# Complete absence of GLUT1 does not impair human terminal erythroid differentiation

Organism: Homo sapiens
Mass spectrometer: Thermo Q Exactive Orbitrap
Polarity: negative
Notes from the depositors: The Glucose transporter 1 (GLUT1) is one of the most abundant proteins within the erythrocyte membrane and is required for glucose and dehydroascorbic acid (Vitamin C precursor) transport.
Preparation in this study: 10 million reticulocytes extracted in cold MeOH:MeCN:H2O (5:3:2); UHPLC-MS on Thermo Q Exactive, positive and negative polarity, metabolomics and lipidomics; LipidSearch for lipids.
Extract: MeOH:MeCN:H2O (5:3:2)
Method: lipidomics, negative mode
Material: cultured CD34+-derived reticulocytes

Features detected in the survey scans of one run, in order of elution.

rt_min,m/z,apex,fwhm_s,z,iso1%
0.70,165.055,1.3e4,5,-,-
0.70,201.149,1.1e4,4,-,-
0.70,212.845,1.1e4,5,-,-
0.70,308.162,1.2e4,16,-,-
0.71,240.135,1.1e4,6,-,-
0.72,327.181,2.3e4,4,-,-
0.72,280.949,1.4e4,6,-,-
0.73,247.170,4.8e4,7,-,-
0.73,1116.213,1.4e4,28,-,-
0.73,1178.178,9.7e3,2,-,-
0.74,149.071,9.5e4,69,-,-
0.74,255.079,5.4e4,5,-,-
0.74,182.093,3.3e4,47,-,-
0.74,205.109,3.3e4,47,-,-
0.74,161.071,2.4e4,60,-,-
0.74,134.035,2.4e4,52,-,-
0.74,218.129,1.6e4,8,-,-
0.74,143.081,1.4e4,31,-,-
0.74,875.145,1.4e4,29,-,-
0.74,173.071,1.3e4,26,-,-
0.74,235.969,1.3e4,4,-,-
0.74,191.107,1.3e4,16,-,-
0.74,245.140,1.1e4,11,-,-
0.74,188.092,1.0e4,4,-,-
0.74,257.076,2.2e4,4,-,-
0.74,243.124,1.6e4,62,-,-
0.74,289.167,1.3e4,19,-,-
0.74,223.120,1.2e4,11,-,-
0.74,167.070,1.2e4,19,-,-
0.74,214.144,1.1e4,4,-,-
0.75,219.125,2.0e4,38,-,-
0.75,1115.212,1.2e4,15,-,-
0.75,259.120,1.0e4,4,-,-
0.76,251.140,1.1e4,2,-,-
0.76,222.124,3.8e4,52,-,-
0.76,152.082,2.4e4,52,-,-
0.76,231.125,2.1e4,48,-,-
0.76,180.113,1.8e4,43,-,-
0.76,261.135,1.6e4,44,-,-
0.76,252.135,1.6e4,28,-,-
